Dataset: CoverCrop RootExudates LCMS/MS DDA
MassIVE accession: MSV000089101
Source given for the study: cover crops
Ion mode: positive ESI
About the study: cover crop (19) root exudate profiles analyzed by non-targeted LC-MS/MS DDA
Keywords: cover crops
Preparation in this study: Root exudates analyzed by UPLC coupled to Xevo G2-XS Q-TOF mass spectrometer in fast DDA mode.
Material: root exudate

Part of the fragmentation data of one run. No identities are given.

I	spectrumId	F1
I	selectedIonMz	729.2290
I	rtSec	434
# Product m/z	RelativeIntensity
729.236	1.000
694.416	0.045
689.316	0.054
667.137	0.037
664.624	0.037
653.422	0.051
608.070	0.044
607.925	0.092
607.180	0.045
589.403	0.066
586.300	0.037
582.296	0.039
528.128	0.051
510.228	0.055
485.777	0.063
464.138	0.048
464.077	0.036
416.253	0.059
391.673	0.068
281.042	0.057
241.050	0.036
234.153	0.041
END

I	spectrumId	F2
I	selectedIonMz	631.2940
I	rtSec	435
# Product m/z	RelativeIntensity
631.289	1.000
602.747	0.115
573.413	0.180
562.258	0.130
552.329	0.111
539.606	0.142
538.033	0.153
494.788	0.157
491.295	0.153
420.287	0.161
419.186	0.103
371.267	0.111
365.122	0.276
345.081	0.165
326.165	0.134
303.144	0.134
290.097	0.103
269.234	0.107
265.118	0.157
240.191	0.241
172.114	0.138
89.046	0.149
END

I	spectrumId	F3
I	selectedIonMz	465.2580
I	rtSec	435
# Product m/z	RelativeIntensity
448.313	0.558
447.227	0.676
425.196	0.506
424.172	0.571
421.184	0.455
408.166	0.597
395.078	0.532
393.670	0.611
391.185	0.416
347.188	0.558
337.236	1.000
322.171	0.429
284.129	0.883
242.134	0.506
239.133	0.532
237.087	0.584
209.118	0.571
207.067	0.766
170.012	0.403
167.074	0.481
160.081	0.519
109.073	0.468
END

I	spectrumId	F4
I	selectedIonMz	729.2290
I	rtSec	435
# Product m/z	RelativeIntensity
729.238	1.000
671.189	0.022
670.260	0.033
659.855	0.028
648.159	0.039
609.264	0.026
584.221	0.021
580.752	0.028
546.144	0.030
544.771	0.023
540.237	0.021
537.235	0.030
522.894	0.023
491.501	0.023
491.179	0.022
480.159	0.024
324.213	0.025
261.139	0.039
240.865	0.034
240.164	0.022
193.053	0.032
153.117	0.030
END

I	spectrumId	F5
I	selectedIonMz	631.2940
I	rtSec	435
# Product m/z	RelativeIntensity
581.290	0.306
573.296	0.480
558.148	0.602
554.321	0.347
513.168	0.694
403.113	0.592
395.185	0.378
390.239	0.572
371.236	0.286
364.129	0.316
364.117	0.286
359.224	0.296
349.089	0.306
348.258	0.510
300.145	0.408
235.126	0.337
208.093	0.337
204.068	0.418
185.134	0.286
171.077	0.327
114.089	0.480
95.051	1.000
END

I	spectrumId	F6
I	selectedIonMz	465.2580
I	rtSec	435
# Product m/z	RelativeIntensity
429.234	0.644
420.277	0.691
414.166	0.530
407.240	0.500
407.216	0.574
405.220	1.000
385.101	0.515
378.190	0.515
347.195	0.589
317.215	0.736
283.162	0.632
270.044	0.500
269.042	0.750
257.138	0.500
252.113	0.750
243.151	0.736
237.147	0.809
211.069	0.603
169.053	0.574
155.115	0.530
133.100	0.662
123.048	0.485
END

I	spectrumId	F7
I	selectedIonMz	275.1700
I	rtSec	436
# Product m/z	RelativeIntensity
230.111	0.162
217.162	0.149
203.166	0.149
188.109	0.199
186.067	0.196
173.136	0.149
173.127	0.168
169.087	0.140
161.098	0.233
149.919	0.146
149.119	0.149
145.098	0.317
143.088	0.261
133.100	0.494
131.089	0.717
119.086	0.739
117.071	0.167
107.087	0.332
105.070	1.000
93.074	0.207
91.058	0.343
79.052	0.186
END

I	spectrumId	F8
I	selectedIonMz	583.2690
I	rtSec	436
# Product m/z	RelativeIntensity
334.223	0.057
334.208	0.140
333.204	1.000
273.075	0.314
END

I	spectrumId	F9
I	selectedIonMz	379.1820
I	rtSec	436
# Product m/z	RelativeIntensity
379.185	0.366
362.209	0.578
360.889	0.803
338.116	0.451
321.206	1.000
321.132	0.746
297.168	0.352
295.109	0.465
292.126	0.366
280.147	0.690
276.208	0.380
276.195	0.521
273.221	0.507
263.233	0.859
236.132	0.886
205.094	0.352
201.052	0.352
195.105	0.395
179.110	0.817
149.137	0.902
123.092	0.535
103.050	0.606
END

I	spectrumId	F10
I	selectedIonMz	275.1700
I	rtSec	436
# Product m/z	RelativeIntensity
275.167	0.729
245.206	0.169
188.109	0.199
173.134	0.310
163.136	0.238
149.094	0.295
147.117	0.376
145.103	0.418
145.064	0.138
144.095	0.218
133.101	0.353
131.081	0.157
123.083	0.326
121.062	0.153
119.085	0.399
117.064	0.180
105.071	0.877
95.049	0.230
91.065	0.165
91.056	1.000
77.039	0.211
55.054	0.134
END

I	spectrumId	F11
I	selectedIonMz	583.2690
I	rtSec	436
# Product m/z	RelativeIntensity
334.207	0.065
333.204	1.000
273.075	0.263
END

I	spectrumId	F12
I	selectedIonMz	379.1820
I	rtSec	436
# Product m/z	RelativeIntensity
363.203	0.358
362.236	0.358
361.227	0.291
361.158	0.231
321.208	0.603
320.114	0.381
319.199	0.229
298.030	0.478
297.220	0.291
283.036	0.224
280.218	0.395
277.189	0.470
234.106	0.246
208.117	0.209
207.146	1.000
207.099	0.351
202.077	0.313
193.078	0.216
169.086	0.239
167.120	0.291
140.012	0.224
109.109	0.224
END

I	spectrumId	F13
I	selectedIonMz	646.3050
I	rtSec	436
# Product m/z	RelativeIntensity
591.425	0.109
584.834	0.098
538.955	0.144
536.257	0.499
535.257	0.810
535.240	0.354
518.241	0.114
517.255	0.378
517.240	1.000
515.408	0.190
489.254	0.127
479.159	0.144
424.187	0.294
415.136	0.112
360.198	0.106
319.194	0.158
281.149	0.095
266.113	0.161
248.105	0.095
235.173	0.153
219.109	0.104
122.083	0.121
END

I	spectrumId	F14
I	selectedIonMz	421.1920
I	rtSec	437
# Product m/z	RelativeIntensity
421.193	0.369
404.209	0.322
403.257	0.356
403.223	0.416
381.131	0.322
363.192	0.398
359.271	1.000
334.231	0.483
333.201	0.365
323.155	0.297
277.138	0.373
275.064	0.483
273.153	0.348
267.134	0.482
263.135	0.585
241.127	0.492
223.124	0.280
207.065	0.695
197.056	0.322
193.134	0.543
160.049	0.305
156.067	0.348
END

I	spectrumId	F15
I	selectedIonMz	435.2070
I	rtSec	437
# Product m/z	RelativeIntensity
417.262	0.486
417.244	0.554
392.293	0.635
391.200	0.459
389.237	0.567
375.217	1.000
354.183	0.851
351.208	0.500
349.177	0.527
282.113	0.540
264.151	0.459
259.095	0.621
254.087	0.419
236.074	0.486
234.163	0.824
223.096	0.662
222.104	0.932
216.141	0.513
198.156	0.513
182.151	0.405
163.114	0.432
111.030	0.446
END

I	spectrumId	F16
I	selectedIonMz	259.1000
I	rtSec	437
# Product m/z	RelativeIntensity
219.199	1.000
216.207	0.522
215.172	0.672
205.078	0.418
202.139	0.672
173.084	0.478
172.943	0.627
163.011	0.567
162.098	0.702
161.093	0.851
151.010	0.448
147.104	0.627
146.058	0.433
144.100	0.463
142.124	0.403
136.933	0.438
127.056	0.388
125.006	0.388
123.082	0.806
107.058	0.492
105.069	0.582
86.006	0.552
END

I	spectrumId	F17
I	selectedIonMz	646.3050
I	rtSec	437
# Product m/z	RelativeIntensity
622.288	0.064
610.331	0.060
536.252	0.133
535.252	0.928
518.255	0.204
517.242	1.000
463.270	0.114
461.751	0.058
439.684	0.146
425.199	0.131
424.189	0.510
400.235	0.062
372.199	0.058
363.271	0.062
355.230	0.098
352.387	0.071
348.202	0.068
340.203	0.118
335.117	0.094
261.171	0.178
247.097	0.073
99.049	0.066
END

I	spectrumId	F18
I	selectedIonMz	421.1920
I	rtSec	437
# Product m/z	RelativeIntensity
421.193	1.000
403.278	0.303
376.239	0.235
374.312	0.282
364.186	0.235
363.214	0.309
362.239	0.167
361.204	0.235
361.170	0.359
333.196	0.241
321.160	0.204
283.117	0.167
280.100	0.157
275.228	0.230
274.207	0.157
253.137	0.199
235.135	0.246
205.162	0.178
189.143	0.204
172.148	0.403
149.025	0.289
143.084	0.220
END

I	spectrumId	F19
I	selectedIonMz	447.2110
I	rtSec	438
# Product m/z	RelativeIntensity
394.226	0.526
389.197	0.433
387.205	0.402
384.330	0.392
365.193	0.485
365.136	0.588
347.120	0.320
328.990	0.485
294.143	0.340
283.102	0.567
266.108	0.299
265.123	0.443
249.189	0.299
221.135	0.299
219.118	1.000
206.126	0.495
165.091	0.320
156.109	0.577
139.080	0.505
100.080	0.320
97.097	0.340
89.060	0.340
END

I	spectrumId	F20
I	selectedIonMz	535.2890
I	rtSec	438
# Product m/z	RelativeIntensity
518.243	0.844
510.298	0.403
500.144	0.429
475.224	0.377
443.230	0.390
438.166	0.533
433.080	1.000
425.197	0.598
407.244	0.429
399.229	0.338
372.125	0.390
363.127	0.338
339.110	0.364
321.072	0.585
279.196	0.338
265.146	0.520
263.916	0.377
163.116	0.637
149.017	0.546
125.097	0.416
109.068	0.507
79.063	0.429
END

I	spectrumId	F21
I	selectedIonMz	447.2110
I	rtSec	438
# Product m/z	RelativeIntensity
430.361	0.646
430.206	0.388
429.228	0.430
403.234	0.506
387.208	0.494
359.220	0.367
341.251	0.418
329.168	0.392
321.158	0.380
315.246	0.405
263.164	1.000
261.167	0.468
251.076	0.481
208.060	0.380
188.153	0.430
185.131	0.443
183.148	0.633
175.099	0.354
150.024	0.456
133.109	0.608
112.074	0.367
109.003	0.392
END

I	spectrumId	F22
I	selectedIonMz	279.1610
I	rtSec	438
# Product m/z	RelativeIntensity
202.045	0.044
201.047	1.000
173.052	0.052
END

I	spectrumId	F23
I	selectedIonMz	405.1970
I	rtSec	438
# Product m/z	RelativeIntensity
387.273	0.361
387.229	0.312
387.215	1.000
347.203	0.288
347.183	0.338
305.182	0.305
303.244	0.409
295.129	0.256
255.176	0.232
248.151	0.417
237.111	0.296
228.111	0.393
212.237	0.515
201.077	0.240
161.058	0.328
157.093	0.305
153.046	0.337
125.105	0.914
121.038	0.280
111.046	0.280
110.072	0.264
109.071	0.232
END

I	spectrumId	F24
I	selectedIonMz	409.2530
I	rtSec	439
# Product m/z	RelativeIntensity
409.253	1.000
393.229	0.162
363.255	0.071
363.218	0.142
349.217	0.067
349.192	0.098
333.211	0.096
305.205	0.062
290.173	0.069
279.100	0.062
267.216	0.105
261.142	0.098
229.051	0.069
215.052	0.071
165.091	0.067
155.080	0.071
155.005	0.062
145.098	0.080
143.031	0.062
126.103	0.082
123.121	0.067
101.059	0.496
END

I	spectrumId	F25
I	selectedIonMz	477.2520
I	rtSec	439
# Product m/z	RelativeIntensity
477.254	1.000
434.279	0.075
419.252	0.090
396.081	0.102
375.267	0.197
374.179	0.175
347.157	0.146
335.186	0.090
281.124	0.085
251.183	0.095
240.106	0.119
195.039	0.109
171.104	0.141
153.130	0.107
149.021	0.095
147.081	0.170
137.099	0.170
135.082	0.080
123.083	0.083
106.043	0.092
98.064	0.095
94.080	0.168
END

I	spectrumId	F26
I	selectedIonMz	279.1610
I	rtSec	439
# Product m/z	RelativeIntensity
202.049	0.116
201.047	1.000
173.055	0.082
END

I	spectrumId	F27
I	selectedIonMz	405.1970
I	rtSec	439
# Product m/z	RelativeIntensity
387.226	0.911
365.197	0.259
347.191	0.245
347.175	0.490
346.252	0.317
345.241	0.303
343.225	0.605
318.223	0.267
317.210	1.000
289.133	0.346
287.147	0.533
281.086	0.252
277.137	0.274
261.194	0.238
237.142	0.238
237.106	0.288
212.238	0.403
189.076	0.331
169.110	0.367
161.044	0.310
153.020	0.238
122.093	0.252
END

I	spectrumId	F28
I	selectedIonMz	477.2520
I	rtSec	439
# Product m/z	RelativeIntensity
477.255	1.000
461.229	0.159
459.295	0.186
378.115	0.138
377.143	0.141
372.281	0.123
349.199	0.099
347.179	0.132
326.226	0.114
315.197	0.101
265.109	0.180
259.138	0.099
234.155	0.454
221.126	0.102
210.178	0.090
195.082	0.099
191.104	0.114
189.019	0.110
169.088	0.102
109.066	0.093
105.041	0.174
105.035	0.516
END

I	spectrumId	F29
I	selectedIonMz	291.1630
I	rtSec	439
# Product m/z	RelativeIntensity
192.048	0.204
163.152	0.306
157.108	0.306
148.092	0.208
145.113	0.283
135.082	0.384
133.098	0.209
131.083	0.231
125.096	0.263
123.086	0.373
121.074	0.227
119.094	0.269
119.088	0.725
117.080	0.245
117.069	1.000
112.077	0.494
107.089	0.261
105.074	0.578
95.085	0.455
93.071	0.495
91.059	0.455
79.055	0.471
END

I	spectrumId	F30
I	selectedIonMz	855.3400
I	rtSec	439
# Product m/z	RelativeIntensity
855.336	1.000
837.478	0.033
833.354	0.054
803.447	0.036
794.474	0.032
779.502	0.030
776.740	0.036
749.255	0.027
614.844	0.030
613.354	0.055
605.199	0.027
587.172	0.030
573.260	0.091
567.745	0.028
555.324	0.033
538.568	0.027
480.689	0.050
442.175	0.030
407.240	0.033
322.183	0.042
294.238	0.042
230.169	0.055
END

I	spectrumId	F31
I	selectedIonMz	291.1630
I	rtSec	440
# Product m/z	RelativeIntensity
159.088	0.482
149.095	0.292
147.080	0.757
145.099	0.313
143.181	0.303
137.067	0.340
135.087	0.681
133.068	0.605
131.083	0.380
129.068	0.605
121.105	0.514
121.070	0.291
121.062	0.601
119.087	1.000
117.070	0.667
112.081	0.428
109.005	0.324
105.071	0.416
91.061	0.346
91.054	0.670
79.055	0.751
69.070	0.303
END

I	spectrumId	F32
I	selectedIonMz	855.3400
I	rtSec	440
# Product m/z	RelativeIntensity
855.329	1.000
850.504	0.641
840.449	0.100
814.335	0.085
796.947	0.100
734.999	0.067
707.310	0.067
707.268	0.073
679.276	0.121
670.325	0.112
654.441	0.142
608.296	0.082
535.295	0.106
517.261	0.070
467.134	0.067
461.135	0.076
426.114	0.073
418.192	0.124
367.169	0.073
265.123	0.091
222.197	0.082
161.100	0.067
END

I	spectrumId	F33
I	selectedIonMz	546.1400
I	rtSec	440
# Product m/z	RelativeIntensity
512.295	0.050
486.308	0.062
414.117	0.099
413.121	0.537
364.123	0.089
363.109	0.355
355.098	0.180
355.078	0.241
305.067	0.045
303.158	0.052
279.075	0.042
265.109	0.073
247.087	0.055
223.073	0.045
208.071	0.078
207.067	1.000
189.058	0.198
158.104	0.049
157.050	0.172
149.027	0.566
END

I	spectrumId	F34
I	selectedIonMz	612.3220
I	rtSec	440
# Product m/z	RelativeIntensity
612.314	0.552
594.195	0.540
577.266	0.492
567.130	0.456
566.259	0.444
528.804	0.528
489.283	0.432
481.856	0.396
429.124	0.564
400.254	0.456
384.703	0.900
367.156	0.540
347.249	0.396
337.216	0.492
335.217	0.648
334.123	0.396
291.111	0.684
265.114	1.000
232.087	0.876
215.093	0.528
207.061	0.502
157.094	0.516
END

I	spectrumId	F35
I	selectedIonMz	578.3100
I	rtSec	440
# Product m/z	RelativeIntensity
447.241	0.106
439.176	0.118
359.207	0.182
350.717	0.103
276.204	0.099
275.217	0.164
275.199	1.000
272.220	0.123
257.193	0.170
251.096	0.096
233.083	0.201
216.073	0.106
215.079	0.246
215.068	0.456
214.945	0.140
213.155	0.111
207.056	0.116
205.092	0.126
195.141	0.490
187.077	0.337
177.130	0.125
172.107	0.099
END

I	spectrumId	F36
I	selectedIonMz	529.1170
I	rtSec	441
# Product m/z	RelativeIntensity
480.299	0.059
476.266	0.050
453.735	0.052
413.123	0.063
412.049	0.082
363.111	0.062
355.089	0.095
355.066	0.047
349.315	0.067
305.079	0.044
283.099	0.089
265.109	0.305
233.158	0.045
225.104	0.045
216.126	0.076
208.072	0.047
207.064	1.000
199.076	0.046
189.063	0.052
189.054	0.203
157.050	0.107
149.023	0.492
END

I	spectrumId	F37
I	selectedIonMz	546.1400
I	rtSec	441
# Product m/z	RelativeIntensity
512.137	0.066
511.128	0.237
496.271	0.090
415.061	0.046
414.139	0.083
413.129	0.350
381.667	0.045
364.121	0.118
364.109	0.056
363.112	0.139
363.100	0.214
355.083	0.156
351.096	0.045
297.043	0.052
247.094	0.048
231.153	0.049
208.069	0.105
207.066	1.000
158.053	0.065
157.050	0.299
149.025	0.593
133.090	0.054
END

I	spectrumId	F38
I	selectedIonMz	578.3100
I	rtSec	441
# Product m/z	RelativeIntensity
562.239	0.208
549.765	0.218
537.321	0.204
489.309	0.269
478.283	0.162
462.190	0.250
384.039	0.236
363.215	0.208
345.654	0.204
293.204	0.181
275.201	0.477
251.090	0.176
239.180	0.185
233.080	0.260
215.078	0.363
215.072	1.000
205.081	0.741
195.147	0.190
187.077	0.279
139.122	0.162
139.086	0.222
112.120	0.153
END

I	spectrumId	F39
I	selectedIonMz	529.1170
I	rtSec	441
# Product m/z	RelativeIntensity
427.224	0.066
413.126	0.111
409.268	0.072
364.102	0.070
363.113	0.067
355.073	0.069
351.086	0.083
323.149	0.067
321.123	0.073
305.064	0.091
265.109	0.257
249.133	0.067
227.127	0.064
208.081	0.257
208.065	0.091
207.066	1.000
203.085	0.080
189.065	0.079
157.049	0.187
150.033	0.095
149.030	0.184
149.023	0.697
END

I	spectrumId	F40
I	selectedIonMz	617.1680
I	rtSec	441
# Product m/z	RelativeIntensity
586.799	0.249
583.838	0.160
580.307	0.231
576.331	0.280
463.203	0.151
421.158	0.409
421.137	0.187
411.199	0.329
405.045	0.160
404.095	0.342
403.113	0.860
403.097	0.707
403.084	0.353
380.193	0.147
303.131	0.147
296.200	0.151
266.120	0.218
266.102	0.196
265.108	1.000
247.068	0.244
239.155	0.204
207.074	0.565
END

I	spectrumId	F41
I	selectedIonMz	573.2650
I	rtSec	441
# Product m/z	RelativeIntensity
535.314	0.114
527.136	0.132
505.335	0.117
489.246	0.104
470.087	0.174
469.079	1.000
425.130	0.130
407.236	0.200
407.065	0.112
404.153	0.107
389.291	0.244
354.015	0.105
352.997	0.325
351.228	0.099
349.163	0.138
300.196	0.156
295.173	0.151
293.245	0.140
265.105	0.096
207.072	0.169
135.045	0.132
123.053	0.117
END

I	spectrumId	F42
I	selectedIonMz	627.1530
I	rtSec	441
# Product m/z	RelativeIntensity
627.150	1.000
619.330	0.094
585.562	0.087
572.217	0.141
534.227	0.090
533.273	0.085
530.237	0.155
528.306	0.137
501.718	0.092
444.775	0.094
403.212	0.126
383.073	0.123
355.303	0.092
355.102	0.152
343.067	0.085
229.074	0.103
229.057	0.206
229.046	0.271
215.055	0.155
160.075	0.096
140.068	0.214
123.084	0.081
END

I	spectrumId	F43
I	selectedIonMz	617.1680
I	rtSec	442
# Product m/z	RelativeIntensity
536.323	0.125
495.100	0.136
465.240	0.122
453.132	0.160
446.763	0.154
423.168	0.149
421.150	0.162
404.113	0.184
403.119	0.333
403.105	0.636
395.194	0.144
381.112	0.128
354.097	0.136
317.083	0.128
266.111	0.136
265.127	0.194
265.120	0.368
265.104	1.000
229.046	0.218
216.107	0.136
207.066	0.284
177.050	0.130
END

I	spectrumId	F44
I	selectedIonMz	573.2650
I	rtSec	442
# Product m/z	RelativeIntensity
573.270	1.000
556.304	0.179
547.265	0.199
498.163	0.184
470.102	0.262
470.078	0.114
469.105	0.086
469.081	0.531
464.227	0.212
417.054	0.111
411.049	0.086
407.241	0.103
393.034	0.135
352.999	0.487
322.103	0.111
296.111	0.137
295.230	0.098
269.119	0.153
265.101	0.098
229.049	0.270
171.081	0.085
133.086	0.104
END

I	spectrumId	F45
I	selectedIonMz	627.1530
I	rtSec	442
# Product m/z	RelativeIntensity
610.257	0.437
546.345	0.615
539.580	0.367
511.169	0.357
469.087	0.347
461.156	0.327
393.242	0.417
385.737	0.367
373.674	0.457
369.209	0.437
355.157	0.298
318.210	0.367
276.176	0.298
229.071	1.000
229.058	0.883
229.045	0.902
207.074	0.536
181.126	0.298
173.124	0.437
155.088	0.377
149.025	0.437
140.074	0.834
END

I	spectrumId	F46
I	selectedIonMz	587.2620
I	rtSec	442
# Product m/z	RelativeIntensity
545.083	0.084
542.999	0.091
483.291	0.111
475.327	0.113
438.873	0.096
427.020	0.098
415.248	0.123
413.130	0.089
410.021	0.155
377.259	0.076
377.235	1.000
333.205	0.069
312.119	0.069
300.136	0.084
291.087	0.089
256.198	0.076
247.048	0.096
238.081	0.121
234.048	0.074
233.040	0.384
208.070	0.066
158.107	0.094
END

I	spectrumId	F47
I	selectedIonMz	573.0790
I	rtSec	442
# Product m/z	RelativeIntensity
565.337	0.362
473.436	0.242
470.089	0.268
469.077	0.798
469.066	0.385
454.301	0.497
453.104	0.302
435.115	0.248
375.218	0.235
375.154	0.322
352.997	1.000
327.251	0.242
308.141	0.396
303.244	0.248
299.158	0.362
265.106	0.380
230.062	0.242
229.048	0.550
224.925	0.275
221.110	0.242
207.066	0.611
179.039	0.329
END

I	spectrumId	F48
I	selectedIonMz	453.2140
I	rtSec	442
# Product m/z	RelativeIntensity
435.257	0.623
409.257	0.870
395.258	0.679
393.260	0.805
350.261	0.533
336.154	0.351
317.079	0.390
275.123	0.351
246.132	0.442
243.174	0.351
217.160	0.377
210.182	0.351
208.077	0.429
207.062	0.533
195.061	0.546
193.134	0.351
189.068	0.416
159.128	0.467
149.032	1.000
137.059	0.455
107.091	0.455
59.051	0.572
END

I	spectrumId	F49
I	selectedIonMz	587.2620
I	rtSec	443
# Product m/z	RelativeIntensity
570.297	0.130
569.326	0.107
547.295	0.150
506.183	0.162
449.219	0.101
377.231	0.920
351.152	0.101
307.179	0.168
290.136	0.173
283.171	0.130
267.125	0.168
259.119	0.118
259.100	0.110
234.047	0.113
233.043	1.000
215.094	0.110
207.071	0.133
207.061	0.136
201.118	0.098
149.024	0.136
113.073	0.095
99.097	0.107
END

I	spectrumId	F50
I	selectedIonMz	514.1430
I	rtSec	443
# Product m/z	RelativeIntensity
454.266	0.405
385.187	0.446
369.189	0.446
359.733	0.446
356.164	0.743
355.198	0.595
350.242	0.514
342.170	0.635
341.072	0.635
291.158	0.554
281.158	0.514
276.158	0.554
262.118	0.500
250.187	0.392
245.116	0.378
236.140	0.486
207.078	1.000
191.116	0.527
189.067	0.473
169.100	0.378
99.047	0.527
77.041	0.554
END

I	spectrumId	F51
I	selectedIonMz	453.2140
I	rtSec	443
# Product m/z	RelativeIntensity
435.286	0.536
408.174	0.536
395.236	0.507
395.189	1.000
377.045	0.898
371.246	0.710
367.122	0.449
339.119	0.608
315.201	0.579
307.233	0.493
273.186	0.551
265.143	0.478
233.115	0.855
228.066	0.768
224.113	0.768
222.114	0.478
207.062	0.565
191.108	0.493
179.114	0.855
179.102	0.724
149.023	0.681
84.042	0.449
END

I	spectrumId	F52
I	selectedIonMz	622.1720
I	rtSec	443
# Product m/z	RelativeIntensity
610.696	0.073
530.213	0.048
517.215	0.068
474.233	0.161
471.171	0.052
466.750	0.090
376.134	0.097
369.121	0.060
358.087	0.056
311.114	0.040
268.125	0.061
265.109	1.000
207.066	0.288
183.119	0.043
159.092	0.065
140.070	0.050
END

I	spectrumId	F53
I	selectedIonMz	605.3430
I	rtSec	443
# Product m/z	RelativeIntensity
558.018	0.120
545.320	0.042
486.216	0.060
454.715	0.050
432.217	0.077
373.190	0.047
334.219	0.051
334.208	0.117
333.203	1.000
323.128	0.135
296.154	0.062
295.157	0.977
277.137	0.071
267.115	0.041
265.117	0.043
207.070	0.048
150.094	0.044
END

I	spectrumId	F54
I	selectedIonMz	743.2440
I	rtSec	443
# Product m/z	RelativeIntensity
743.252	1.000
703.291	0.011
631.116	0.010
590.216	0.014
551.205	0.009
531.989	0.015
520.191	0.020
519.199	0.021
492.121	0.013
479.175	0.024
466.244	0.017
457.104	0.011
393.186	0.011
391.242	0.009
384.273	0.011
294.173	0.010
265.118	0.055
265.100	0.012
215.145	0.011
207.067	0.014
204.160	0.010
127.068	0.010
END

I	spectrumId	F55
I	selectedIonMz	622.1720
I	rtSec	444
# Product m/z	RelativeIntensity
605.376	0.084
594.354	0.085
587.231	0.045
557.293	0.048
460.073	0.082
443.916	0.061
434.256	0.045
405.115	0.124
404.265	0.045
376.148	0.141
353.178	0.050
342.180	0.066
309.237	0.056
273.148	0.066
267.122	0.093
266.109	0.064
265.125	0.161
265.108	1.000
262.110	0.050
207.064	0.371
204.062	0.045
184.114	0.061
END

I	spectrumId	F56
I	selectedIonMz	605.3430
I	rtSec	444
# Product m/z	RelativeIntensity
565.122	0.067
334.214	0.046
334.201	0.042
333.204	0.952
296.163	0.046
296.153	0.075
295.160	0.463
295.150	1.000
277.141	0.092
179.130	0.067
END

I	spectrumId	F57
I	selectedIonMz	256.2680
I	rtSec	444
# Product m/z	RelativeIntensity
242.196	0.170
239.052	0.159
229.128	0.272
213.159	0.391
211.051	0.232
198.127	0.210
185.116	0.169
184.128	0.226
160.112	0.159
149.027	0.187
144.179	1.000
144.171	0.835
143.069	0.153
142.088	0.419
133.103	0.243
132.092	0.161
131.087	0.306
129.070	0.210
125.103	0.334
120.085	0.226
119.094	0.419
105.073	0.167
END

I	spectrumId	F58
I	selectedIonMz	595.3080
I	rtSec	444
# Product m/z	RelativeIntensity
595.305	0.417
570.736	0.089
559.266	0.193
559.246	0.094
549.108	0.112
512.172	0.110
511.160	1.000
498.371	0.069
438.256	0.067
411.698	0.172
411.239	0.071
344.106	0.064
323.183	0.096
297.009	0.083
280.117	0.096
265.059	0.083
248.105	0.069
229.072	0.119
229.059	0.087
229.045	0.094
207.067	0.284
81.071	0.073
END

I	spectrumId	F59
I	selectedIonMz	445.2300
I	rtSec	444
# Product m/z	RelativeIntensity
410.349	0.437
405.254	0.451
405.235	1.000
404.207	0.504
399.183	0.491
363.895	0.875
354.238	0.504
334.165	0.530
281.140	0.729
275.215	0.437
265.109	0.686
259.129	0.570
251.096	0.714
226.038	0.477
221.115	0.543
213.120	0.437
207.050	0.464
170.087	0.596
158.055	0.451
151.117	0.491
149.028	0.570
132.063	0.676
END

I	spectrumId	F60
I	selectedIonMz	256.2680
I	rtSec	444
# Product m/z	RelativeIntensity
256.269	0.362
204.053	0.398
199.138	0.566
197.136	0.362
197.128	0.349
186.130	0.325
185.120	0.723
184.112	0.591
183.114	0.338
176.073	0.566
175.154	0.338
159.120	0.718
158.067	0.325
152.067	0.458
145.950	0.386
144.176	1.000
129.075	0.398
129.064	0.554
85.068	0.349
77.041	0.313
71.089	0.356
71.083	0.470
END
